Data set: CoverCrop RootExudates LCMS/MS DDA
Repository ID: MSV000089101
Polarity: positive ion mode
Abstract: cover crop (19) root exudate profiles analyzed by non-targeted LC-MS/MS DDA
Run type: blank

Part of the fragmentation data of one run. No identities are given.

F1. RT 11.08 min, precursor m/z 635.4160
635.4126 999; 612.2213 136; 463.2608 64; 463.3218 61; 461.3400 57; 441.0034 54; 379.2937 53; 553.9246 53; 530.1803 48; 620.3216 48; 447.3506 43; 385.6943 39; 354.2017 37; 491.0643 36; 554.2834 36; 575.4466 36; 193.1231 35; 608.3705 33; 185.0766 32; 310.2111 32; 576.4011 32; 363.7102 30

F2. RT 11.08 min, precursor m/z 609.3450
463.3038 999; 435.2769 816; 435.2617 720; 193.0906 578; 134.9603 487; 151.0399 471; 464.3054 454; 381.1608 436; 197.0850 380; 569.3285 363; 548.4337 305; 435.3465 297; 592.4253 297; 381.1471 282; 251.2677 281; 549.4078 256; 261.1584 248; 399.1663 231; 440.3041 231; 538.9274 231; 477.2767 223; 523.3176 223

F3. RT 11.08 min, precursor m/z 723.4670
527.0474 999; 515.3870 731; 688.5637 577; 253.1430 463; 641.2830 453; 539.6528 401; 508.3336 340; 663.3970 330; 592.7946 299; 239.0942 288; 306.9023 278; 552.3587 278; 641.9543 268; 679.0602 257; 333.2151 247; 407.2440 237; 608.3101 226; 275.1351 216; 334.2408 216; 140.0699 206; 177.0903 206; 318.1968 206

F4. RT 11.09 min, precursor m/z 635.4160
635.4103 999; 590.8209 90; 337.2740 81; 255.1293 77; 107.0869 69; 255.1438 62; 293.1909 62; 365.2693 62; 617.0428 60; 520.3378 58; 613.3951 51; 367.1583 49; 419.3175 49; 558.4161 49; 402.3539 47; 446.1190 47; 549.7885 47; 556.8168 47; 594.2504 45; 147.1059 43; 380.1631 43; 524.5979 43

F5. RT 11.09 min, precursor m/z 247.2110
124.0875 999; 91.0540 301; 93.0687 259; 109.1007 247; 107.0844 212; 95.0883 178; 135.1173 170; 207.0357 170; 93.0768 152; 163.1471 129; 121.1093 102; 107.0585 96; 125.0995 96; 77.0383 77; 67.0530 67; 81.0660 62; 191.0004 59; 77.0450 57; 120.9882 57; 133.0721 57; 107.0686 56; 149.1412 56

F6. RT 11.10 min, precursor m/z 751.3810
751.3893 999; 712.3351 24; 622.8163 22; 385.0410 18; 428.9760 16; 428.2750 16; 660.7020 16; 264.2971 15; 501.0865 14; 525.3602 14; 405.2847 13; 620.8671 13; 306.9030 11; 319.1617 11; 441.0316 10; 723.5505 10; 219.1082 10; 319.2438 10; 407.2130 10; 663.3609 10; 746.3364 10; 565.4189 9

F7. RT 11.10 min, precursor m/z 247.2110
124.0864 999; 93.0690 323; 121.0979 264; 79.0559 235; 107.0829 234; 135.1178 230; 81.0701 204; 93.0760 201; 107.0886 184; 91.0524 176; 207.0402 153; 95.0842 151; 121.1044 138; 149.1266 127; 148.0892 117; 148.0818 113; 67.0547 107; 105.0688 83; 107.0600 82; 149.1352 80; 207.0266 78; 109.0999 77

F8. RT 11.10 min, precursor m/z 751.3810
751.3896 999; 554.4178 16; 493.3326 10; 97.1021 9; 319.0864 9; 581.7297 8; 597.3633 8; 718.0137 8; 483.2018 7; 505.3605 7; 707.9785 7; 711.3246 7; 479.2304 7; 515.4222 7; 647.9825 7; 668.0687 7; 670.4138 7; 691.4943 7; 710.1110 7; 341.6713 6; 594.3809 6; 632.7817 6

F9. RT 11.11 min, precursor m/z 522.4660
440.4095 999; 170.1259 412; 441.4197 412; 400.7950 310; 149.1329 286; 109.1035 284; 462.4050 262; 273.2716 257; 101.0631 252; 183.0378 242; 337.2474 238; 423.3670 238; 110.0786 228; 370.1720 228; 207.1338 223; 153.0915 213; 170.1162 199; 381.1212 199; 309.1456 184; 311.2156 184; 400.9526 179; 487.3724 179

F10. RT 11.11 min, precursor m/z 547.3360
506.2954 999; 457.3748 965; 409.2970 789; 442.2386 771; 449.2744 719; 530.3719 719; 529.3749 666; 530.4733 649; 160.0571 614; 413.2304 561; 345.2639 544; 389.2472 508; 303.1848 473; 529.3986 473; 345.2359 456; 516.4402 456; 511.3095 438; 282.2776 421; 391.2845 421; 418.1467 421; 452.8813 421; 475.3086 421

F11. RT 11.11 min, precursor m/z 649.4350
466.7176 999; 540.0546 887; 609.3336 774; 485.2579 591; 337.0715 563; 561.3799 521; 475.2755 464; 499.4128 464; 578.2148 464; 450.3695 450; 449.1597 436; 568.2440 422; 359.2650 408; 369.2356 394; 455.3121 394; 523.2670 394; 535.1481 394; 380.2734 366; 194.0830 352; 442.0120 352; 632.4131 352; 421.2635 338

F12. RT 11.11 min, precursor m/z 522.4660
440.4073 999; 170.1204 745; 441.4100 533; 153.0871 276; 486.2704 276; 109.1010 247; 435.3246 233; 253.1357 193; 242.9388 186; 171.1217 179; 285.1155 150; 399.1328 150; 119.0957 147; 510.3602 147; 309.1833 143; 400.1687 140; 109.1062 138; 348.2101 136; 193.0918 125; 337.2140 122; 465.3914 122; 364.2658 115

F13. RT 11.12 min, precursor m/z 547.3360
519.8291 999; 520.3746 806; 366.1943 766; 361.2779 680; 443.3630 468; 447.2788 446; 467.3128 425; 261.1381 415; 123.0875 404; 419.2532 404; 348.2286 393; 300.8909 372; 335.1768 351; 500.3225 351; 520.3578 346; 376.8137 340; 279.1498 319; 391.3169 319; 473.3039 308; 112.9897 287; 409.2322 287; 487.3387 276

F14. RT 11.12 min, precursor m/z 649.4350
649.4429 999; 435.2853 77; 506.8093 71; 585.4188 49; 369.2903 46; 468.3481 41; 475.3395 41; 506.3331 38; 508.2518 36; 159.0850 35; 289.0903 35; 571.4293 35; 545.4198 34; 614.3865 32; 422.2025 31; 489.2805 30; 332.1869 27; 167.0596 26; 377.2401 26; 451.3007 26; 469.2226 26; 508.4072 26

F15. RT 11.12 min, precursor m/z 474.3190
433.3363 999; 457.3424 628; 301.2277 487; 59.0569 394; 433.3174 365; 117.0905 363; 123.1196 351; 346.2550 320; 296.1085 289; 350.1506 277; 415.2953 259; 387.3248 228; 415.3334 222; 410.3544 203; 355.3302 185; 205.0436 178; 347.1508 178; 184.1780 154; 263.1590 154; 153.0656 148; 190.0919 148; 313.2753 148

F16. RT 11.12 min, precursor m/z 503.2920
443.3523 999; 223.1045 633; 486.3687 566; 360.2679 522; 247.1770 488; 462.2946 477; 97.0716 455; 406.1287 433; 89.0591 366; 171.0418 366; 447.2469 355; 119.0888 344; 385.2736 344; 446.3381 322; 235.1310 311; 443.3055 311; 485.3478 311; 462.3398 300; 175.0666 278; 463.3220 278; 151.1542 266; 287.1616 266

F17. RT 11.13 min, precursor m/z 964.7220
964.7167 999; 659.8871 189; 233.1845 156; 755.5697 126; 349.2565 120; 175.1385 115; 117.0918 114; 233.1673 114; 903.4817 97; 947.6765 85; 725.6518 81; 947.5261 81; 737.2982 61; 833.3474 57; 948.7197 57; 175.1293 50; 285.1266 49; 898.9618 49; 866.2636 47; 907.3996 47; 502.3893 45; 484.3173 41

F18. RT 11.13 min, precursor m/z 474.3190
433.3534 999; 313.2754 849; 117.0908 809; 433.3316 806; 474.3167 549; 432.2669 519; 303.2374 500; 435.2571 480; 434.3253 459; 272.1580 440; 363.1727 440; 387.2899 420; 80.9504 400; 434.3664 400; 181.1662 380; 415.2828 370; 417.2986 350; 215.1893 330; 430.3519 330; 421.3321 300; 439.3047 290; 160.0894 270

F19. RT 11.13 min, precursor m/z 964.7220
964.7202 999; 233.1802 165; 117.0901 138; 291.2202 99; 947.6740 88; 947.7004 84; 867.7148 77; 839.8619 76; 948.6212 74; 175.1338 68; 173.1312 63; 681.4037 52; 520.3105 49; 956.0585 47; 145.0791 43; 625.8319 43; 495.3105 40; 594.2681 40; 943.0619 37; 881.4030 36; 863.5477 34; 908.9984 34

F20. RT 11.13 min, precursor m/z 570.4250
133.0857 999; 372.2541 872; 570.4198 851; 89.0599 669; 416.7427 585; 278.1581 532; 116.0370 510; 403.7861 457; 489.4202 436; 371.1683 415; 554.3573 415; 177.1099 383; 524.2051 362; 375.1900 351; 345.3794 330; 223.1247 319; 343.0607 319; 440.3382 319; 219.1516 298; 271.2704 298; 275.1636 298; 511.2506 298

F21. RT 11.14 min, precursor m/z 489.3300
401.3370 999; 427.3547 653; 402.3393 236; 351.1936 234; 471.3420 195; 431.0478 174; 289.2146 170; 449.3502 155; 302.2055 151; 472.3514 151; 389.2616 147; 404.0353 147; 386.1080 135; 427.3256 135; 471.2833 135; 194.1191 131; 123.0444 123; 416.2625 119; 237.1562 115; 429.3481 115; 449.3207 112; 261.1417 111

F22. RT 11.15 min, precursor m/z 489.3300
401.3362 999; 471.3387 331; 402.3461 220; 139.0810 190; 215.1515 153; 193.0874 144; 427.3609 144; 450.3047 135; 448.2611 129; 375.2475 126; 289.1530 123; 292.2471 123; 302.9010 116; 428.3473 116; 443.8522 107; 415.2900 104; 209.0195 95; 318.8077 95; 181.1008 89; 264.0044 89; 431.3124 89; 232.0673 86

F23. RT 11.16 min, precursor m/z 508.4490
128.0702 999; 426.3958 756; 110.0583 408; 110.0669 369; 427.3970 332; 111.0474 256; 82.0653 210; 210.1472 160; 146.0863 135; 265.9043 89; 427.4265 78; 129.0494 69; 210.1570 69; 177.1262 66; 111.0564 65; 364.1882 65; 129.0600 63; 111.0388 59; 129.0713 56; 100.0738 55; 112.1159 53; 251.1475 52

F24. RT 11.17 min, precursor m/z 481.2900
169.0490 999; 313.2683 377; 121.1042 194; 133.0837 179; 441.3034 168; 441.2874 160; 247.0269 153; 314.2899 153; 283.1722 145; 319.1673 134; 135.0739 123; 441.2335 112; 81.0308 108; 337.2029 108; 159.1391 104; 156.0535 101; 325.2723 101; 228.2253 97; 441.3661 97; 117.0941 93; 135.1180 89; 168.1093 89

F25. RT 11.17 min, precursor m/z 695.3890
695.3882 999; 609.1920 53; 434.6839 36; 666.4736 36; 639.1244 32; 129.0748 29; 234.9761 28; 472.4194 28; 657.7219 27; 360.2565 25; 678.4122 25; 335.2009 22; 433.2878 21; 660.5809 21; 549.3271 20; 384.0701 20; 402.2785 20; 351.1714 19; 654.2848 19; 352.1877 18; 454.2690 18; 471.3372 18

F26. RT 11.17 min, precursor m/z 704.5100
563.5169 999; 563.4954 774; 564.5258 735; 564.5028 520; 328.1544 125; 539.4085 114; 563.5424 102; 161.1227 95; 385.1781 88; 498.2670 86; 532.6374 86; 240.1401 81; 687.5039 79; 645.2039 76; 645.4538 75; 289.2484 72; 95.0930 67; 163.0917 67; 686.1690 67; 325.2761 63; 596.8127 60; 663.3486 60

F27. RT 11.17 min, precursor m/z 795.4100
795.4168 999; 123.0913 38; 608.4462 31; 570.2800 26; 583.2964 23; 722.3884 21; 713.9884 20; 177.0906 18; 568.0489 18; 759.4884 17; 711.3484 16; 210.1020 15; 354.1952 15; 247.1290 15; 464.9882 15; 722.8954 15; 251.0976 14; 475.2401 14; 492.3374 14; 508.3468 14; 755.1025 14; 235.1305 14

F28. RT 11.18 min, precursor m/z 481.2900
169.0483 999; 313.2730 469; 314.2928 404; 314.2766 320; 374.1837 302; 156.0547 228; 177.1231 188; 229.2041 171; 334.2355 166; 89.0592 153; 262.9411 153; 123.0465 127; 447.8642 127; 381.3277 118; 313.2615 115; 401.3378 114; 340.2048 105; 375.2125 105; 393.2488 105; 81.0374 101; 223.1620 101; 239.2433 101

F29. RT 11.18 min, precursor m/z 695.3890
695.3959 999; 181.1268 61; 123.0490 52; 410.2658 46; 609.5029 46; 571.9927 37; 261.1460 35; 605.3760 35; 654.4031 33; 111.0871 32; 555.7495 28; 235.0459 27; 665.9411 27; 307.1504 25; 654.1636 25; 463.2932 23; 357.1448 21; 537.3756 21; 565.4156 21; 69.0577 20; 572.8710 19; 666.8364 19

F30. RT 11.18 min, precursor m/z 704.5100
563.5046 999; 564.5057 181; 375.2792 47; 564.4797 45; 446.2024 38; 387.3162 34; 239.1218 31; 455.3427 31; 657.3337 30; 314.2909 28; 546.6628 28; 400.8127 26; 526.8687 26; 375.2948 23; 207.1003 22; 539.4153 22; 423.2009 20; 464.2646 20; 500.3127 20; 521.3873 20; 661.2788 20; 367.3324 20

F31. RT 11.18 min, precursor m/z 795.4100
795.4132 999; 318.2029 35; 201.1209 30; 721.3781 26; 725.3664 25; 205.1618 23; 305.2091 17; 441.3162 16; 611.6130 15; 627.3709 14; 121.0604 14; 597.3266 13; 358.2280 12; 157.0835 12; 296.9395 12; 441.2140 12; 735.4446 12; 391.6742 11; 395.2821 11; 451.0346 11; 602.9150 11; 677.3741 11

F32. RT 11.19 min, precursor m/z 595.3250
463.3015 999; 449.2906 517; 464.3118 512; 463.3325 315; 403.7730 300; 371.2714 193; 135.0088 179; 449.2748 177; 273.1264 169; 154.9883 159; 186.8908 150; 253.1453 150; 450.2974 150; 206.0598 131; 422.2009 126; 179.1486 121; 472.3924 121; 159.1416 116; 189.0447 116; 437.3549 116; 464.2786 116; 518.9841 116

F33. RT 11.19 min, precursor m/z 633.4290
597.3705 999; 528.4464 763; 111.0862 694; 306.1370 694; 547.2726 652; 583.9105 624; 279.1688 513; 539.2665 486; 623.0549 486; 424.2429 458; 206.0802 444; 358.2397 416; 368.8807 402; 404.0215 402; 229.0796 389; 373.2440 389; 584.3045 389; 433.1002 375; 445.2913 375; 105.0693 361; 451.3314 361; 474.4395 361

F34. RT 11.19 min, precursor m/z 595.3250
463.3012 999; 449.2857 683; 399.3368 232; 159.1471 223; 188.9981 223; 386.1928 205; 133.0862 183; 337.3177 170; 535.2328 170; 495.4465 165; 531.3433 156; 348.2007 143; 396.3874 143; 151.0438 138; 186.0254 138; 428.3093 138; 512.9531 134; 509.9543 129; 427.1772 125; 430.7850 125; 475.3846 125; 553.7818 125

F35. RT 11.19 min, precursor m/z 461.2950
403.3147 999; 193.0934 576; 443.3621 477; 273.0777 361; 403.2785 330; 318.2545 253; 379.1606 246; 389.2595 238; 295.2462 215; 176.0762 207; 150.0904 200; 178.0587 200; 196.1453 192; 121.0971 184; 139.0352 184; 209.1203 184; 254.1102 184; 385.2822 184; 246.8312 177; 280.0468 177; 380.3137 177; 404.3270 177

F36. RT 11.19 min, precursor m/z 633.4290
633.4232 999; 573.4302 238; 610.8669 165; 490.2646 141; 193.0882 139; 123.0462 107; 437.2187 99; 305.2248 94; 152.0677 89; 98.1015 76; 453.2814 76; 528.4108 73; 532.3027 73; 572.3975 73; 375.1066 71; 510.2377 71; 362.1158 68; 569.3865 68; 172.1036 65; 505.2870 65; 392.2664 63; 419.2538 63

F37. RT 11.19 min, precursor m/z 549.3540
507.3845 999; 235.2465 706; 504.2856 524; 461.3425 500; 449.3328 487; 447.1000 463; 489.3264 463; 81.0728 426; 522.3893 426; 450.3291 402; 467.2039 402; 504.3318 378; 67.0541 353; 321.2149 353; 471.3035 353; 468.4477 341; 477.3178 329; 490.3741 329; 224.1564 317; 227.2788 317; 429.2678 317; 472.3472 317

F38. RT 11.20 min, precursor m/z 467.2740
385.1750 999; 386.1813 255; 467.2754 88; 240.2377 79; 306.0900 70; 385.8632 70; 121.1049 58; 119.9549 56; 89.0615 52; 325.0058 52; 407.2368 52; 370.3275 51; 408.7505 51; 249.1047 45; 123.0840 44; 339.2737 44; 386.2027 42; 408.0280 42; 429.2666 42; 112.1214 40; 266.2074 40; 314.2830 38

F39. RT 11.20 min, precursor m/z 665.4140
524.7790 999; 625.2873 785; 453.3370 731; 135.1181 695; 575.4475 678; 583.0391 642; 635.4150 642; 557.1326 481; 604.0969 481; 279.1487 464; 487.2165 464; 619.4160 446; 307.2337 428; 357.1401 428; 363.2013 428; 386.1331 428; 543.6760 428; 594.9531 428; 637.2659 428; 147.1172 410; 240.1112 410; 393.0753 410

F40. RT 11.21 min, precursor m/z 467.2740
385.1798 999; 386.1830 227; 431.3143 65; 448.3623 63; 427.2242 44; 95.0848 40; 365.2289 38; 114.0998 35; 135.1206 34; 155.1187 33; 226.0711 32; 432.3122 32; 373.1898 30; 191.0542 29; 324.6735 29; 167.9915 28; 254.2329 28; 412.2730 28; 281.0006 27; 335.2929 27; 386.2182 27; 200.2061 26

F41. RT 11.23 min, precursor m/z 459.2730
265.0799 999; 125.1337 912; 419.2829 806; 202.0062 736; 207.1277 701; 69.0771 684; 263.1598 684; 401.3201 526; 442.4334 526; 306.1440 508; 191.1767 473; 329.1764 473; 193.0915 421; 220.1128 421; 401.2629 421; 163.1083 403; 179.0276 403; 413.2965 403; 178.0568 386; 401.2906 386; 317.2532 368; 401.3046 368

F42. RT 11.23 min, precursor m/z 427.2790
386.1804 999; 107.0869 220; 366.3238 178; 71.0891 162; 387.2050 153; 171.0108 141; 387.1722 135; 95.0843 132; 220.1447 117; 221.1835 117; 301.1380 117; 238.0617 114; 153.0909 108; 343.1346 102; 201.0869 93; 301.1111 81; 385.1825 81; 291.1515 75; 301.0607 72; 147.1261 69; 176.1043 69; 275.0633 69

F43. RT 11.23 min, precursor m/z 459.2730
276.1260 999; 203.1072 803; 138.0947 783; 207.1337 783; 290.2248 666; 421.3199 666; 441.2463 666; 169.0689 607; 303.1758 587; 279.1883 568; 337.1795 568; 318.2180 548; 222.0300 509; 300.9710 490; 359.2198 490; 132.1144 451; 191.1786 451; 331.2449 451; 161.0638 431; 357.8121 431; 373.7811 431; 441.3274 431

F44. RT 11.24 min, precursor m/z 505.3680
240.2323 999; 464.3040 409; 344.3310 355; 390.2789 265; 386.1862 234; 95.0847 229; 101.1226 220; 166.1669 220; 203.1145 193; 417.2642 189; 423.2311 189; 253.1347 175; 403.3246 175; 427.3191 175; 434.3378 175; 241.2327 148; 280.1742 148; 448.3670 144; 123.0406 135; 335.2234 135; 385.1991 135; 437.1515 130

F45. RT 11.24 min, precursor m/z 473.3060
433.3345 999; 203.1039 401; 415.2866 336; 413.2730 335; 171.0907 317; 413.2880 292; 411.3287 267; 233.0066 242; 274.9403 218; 392.4008 208; 261.1523 193; 327.1433 173; 433.2833 173; 414.2726 158; 110.1065 153; 158.1313 148; 162.0752 148; 149.1021 143; 248.1804 138; 347.2629 138; 411.3766 138; 438.2870 138

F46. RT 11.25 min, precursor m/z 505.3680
240.2296 999; 240.2410 565; 445.3757 277; 317.1714 232; 423.2561 182; 135.1314 178; 293.2127 178; 488.4522 153; 109.1008 149; 95.0870 145; 343.2144 145; 248.1849 136; 287.2498 136; 339.2866 136; 346.9814 136; 378.2381 136; 447.3499 132; 403.3280 128; 333.2774 124; 382.1583 124; 423.1493 124; 466.2859 124

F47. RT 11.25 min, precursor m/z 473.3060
433.3367 999; 203.1925 992; 111.0474 941; 109.1061 840; 172.9798 740; 392.3834 723; 333.1667 706; 433.2685 706; 329.1815 538; 157.1233 521; 287.7716 521; 99.1257 504; 261.1441 504; 456.3368 487; 437.3098 454; 141.0891 437; 372.2253 420; 163.0763 403; 424.2261 403; 427.3133 403; 87.0424 386; 151.1115 370

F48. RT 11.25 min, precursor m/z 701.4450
461.2837 999; 643.3934 999; 605.2700 945; 475.2604 918; 429.2380 891; 517.3535 891; 133.0868 837; 323.2978 837; 539.1525 810; 515.3467 756; 584.2317 756; 641.4247 756; 215.1073 702; 638.3685 702; 426.3243 675; 238.2087 648; 527.0360 648; 347.1022 621; 390.7160 621; 393.8849 621; 603.3639 621; 642.3669 621

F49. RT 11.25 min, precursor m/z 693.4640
693.4565 999; 385.1856 180; 608.3217 158; 580.4637 128; 406.0127 122; 449.3246 120; 624.3360 114; 552.5197 112; 332.0727 98; 652.3853 98; 642.4327 90; 500.3232 82; 651.1938 79; 265.1526 76; 441.3292 76; 517.3546 71; 553.5257 71; 620.8332 71; 327.2334 68; 581.3122 68; 580.3947 65; 656.3941 63

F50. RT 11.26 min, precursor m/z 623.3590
464.3118 999; 413.3001 740; 175.1359 636; 352.3165 636; 469.2709 584; 237.2217 532; 583.3970 519; 327.2195 493; 335.2209 493; 421.9966 441; 563.4037 441; 195.1001 428; 395.2553 402; 477.3349 389; 279.1551 376; 604.5914 376; 338.2438 337; 495.3309 337; 181.0799 324; 536.4099 324; 605.4139 324; 353.2162 273

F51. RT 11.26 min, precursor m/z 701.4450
447.2791 999; 313.1325 779; 458.1894 759; 561.4896 659; 309.1977 639; 193.0556 620; 171.0925 600; 215.1399 579; 352.1636 579; 668.4465 519; 397.2870 500; 555.2803 500; 231.1823 479; 449.1890 479; 232.8295 439; 394.1548 439; 599.2967 439; 657.4248 439; 683.4886 420; 141.0677 399; 370.2596 399; 404.1802 399

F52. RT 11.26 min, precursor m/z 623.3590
393.2056 999; 463.3158 866; 177.1334 683; 139.0829 633; 123.1168 616; 566.3760 616; 422.2474 566; 503.8679 566; 520.3936 566; 461.3300 549; 265.1521 516; 349.2031 433; 583.3240 433; 339.1312 416; 346.2005 416; 435.3377 400; 501.0948 400; 607.9211 400; 610.3583 400; 351.1184 366; 298.2043 350; 334.1196 350

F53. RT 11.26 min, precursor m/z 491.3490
403.3817 999; 255.2437 725; 429.3779 691; 403.3651 681; 433.3602 667; 149.0981 550; 451.2767 483; 265.1429 367; 431.2581 367; 219.1346 358; 473.3684 358; 246.1259 333; 315.1944 317; 223.0999 300; 377.2945 292; 452.2556 275; 417.3547 258; 175.1541 242; 307.2143 233; 473.3482 225; 109.1080 217; 237.1390 217

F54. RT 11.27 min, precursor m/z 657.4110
488.7467 999; 467.0635 558; 504.2313 558; 573.3947 480; 384.9675 362; 565.2245 343; 317.2131 323; 133.0895 313; 612.4122 313; 413.0402 255; 496.3423 255; 358.0824 245; 89.0647 235; 499.2416 235; 509.3898 235; 401.1805 215; 570.2117 215; 249.1786 206; 301.0612 206; 393.7011 206; 568.2122 206; 573.2058 206

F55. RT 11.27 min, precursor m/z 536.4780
504.3003 999; 231.1162 624; 249.1420 624; 414.8322 453; 397.0985 418; 455.4175 402; 203.0693 376; 335.2157 316; 453.7390 316; 238.0683 307; 283.1509 307; 495.2707 307; 338.0298 290; 453.2226 282; 497.3390 282; 298.9320 273; 479.2886 273; 519.3268 265; 289.9490 231; 459.3074 231; 501.3763 231; 223.8741 222

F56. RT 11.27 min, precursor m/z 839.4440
839.4454 999; 795.3348 43; 686.2723 37; 362.1923 36; 409.1720 35; 707.4731 33; 285.1992 32; 395.1497 32; 508.2334 32; 572.9652 32; 749.3655 31; 769.4313 26; 803.5157 24; 454.2798 23; 568.2057 23; 614.3008 23; 448.8257 22; 822.4744 22; 593.2927 20; 756.0501 20; 774.4707 20; 208.1072 19

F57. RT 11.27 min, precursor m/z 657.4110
622.5583 999; 121.1097 913; 504.3833 777; 466.9899 641; 287.1538 530; 553.3011 506; 266.7718 468; 485.1375 456; 599.3932 444; 163.1516 432; 177.1180 432; 309.1807 419; 215.1516 407; 394.2170 407; 490.2606 407; 241.1612 382; 487.4073 382; 461.3362 358; 459.1145 345; 600.1298 333; 284.2716 321; 356.0326 321

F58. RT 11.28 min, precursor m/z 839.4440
839.4459 999; 670.8709 63; 471.1750 38; 620.6729 32; 465.1163 29; 606.1890 24; 561.3194 23; 756.8622 23; 140.0756 22; 551.9691 22; 717.1940 21; 779.5307 21; 590.4125 20; 784.4764 19; 181.0851 18; 417.2284 18; 567.1222 18; 264.1983 17; 357.2085 17; 629.2870 17; 661.9150 17; 751.4007 17

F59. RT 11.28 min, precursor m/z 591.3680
531.4000 999; 302.1967 687; 403.2431 612; 574.4203 612; 531.3762 562; 203.0896 549; 529.3856 524; 350.2975 512; 233.1859 425; 263.1481 425; 517.3875 412; 449.2512 387; 474.2202 375; 503.3381 375; 519.2524 375; 263.1340 350; 163.1142 337; 97.0650 325; 117.0922 325; 251.1385 325; 263.1873 300; 346.2324 300

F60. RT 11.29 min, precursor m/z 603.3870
546.4328 999; 544.3668 925; 563.2258 777; 472.0246 629; 363.1049 611; 486.2934 592; 485.2798 555; 490.3057 555; 563.3416 555; 319.2576 536; 564.3056 536; 139.9208 518; 479.1305 518; 199.0979 500; 515.3833 500; 544.3909 500; 569.4029 500; 148.0769 463; 303.1054 444; 410.4048 444; 517.1877 444; 306.1863 425

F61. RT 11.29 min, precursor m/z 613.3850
537.2454 999; 133.0913 997; 426.3614 894; 376.3055 841; 86.0996 631; 212.1409 543; 405.2102 508; 244.1076 490; 289.1615 473; 536.2094 473; 139.9137 456; 221.1401 456; 443.2440 456; 297.1717 438; 594.4999 438; 471.3701 421; 596.3807 421; 538.2455 403; 240.8602 386; 485.3184 386; 177.1103 368; 195.0462 368

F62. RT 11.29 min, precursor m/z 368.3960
327.2752 999; 328.2413 602; 93.0761 511; 286.2316 466; 268.1272 386; 324.3282 341; 327.2539 341; 160.9870 329; 159.1137 318; 149.1366 295; 225.1690 295; 97.1057 284; 331.2207 272; 193.1952 261; 227.8820 261; 293.2856 261; 152.1479 250; 245.2025 250; 277.1307 250; 301.2908 250; 327.2391 250; 112.9841 239

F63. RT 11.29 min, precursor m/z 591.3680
161.1266 999; 457.3437 985; 123.0089 846; 209.1229 832; 475.2578 818; 545.3151 805; 545.2089 666; 376.3236 486; 532.3734 458; 518.1747 444; 251.0583 388; 169.0895 374; 370.6589 374; 392.2975 361; 382.9338 347; 448.2662 347; 551.3549 347; 110.1041 333; 139.0769 333; 275.1677 333; 516.3865 333; 549.3828 333
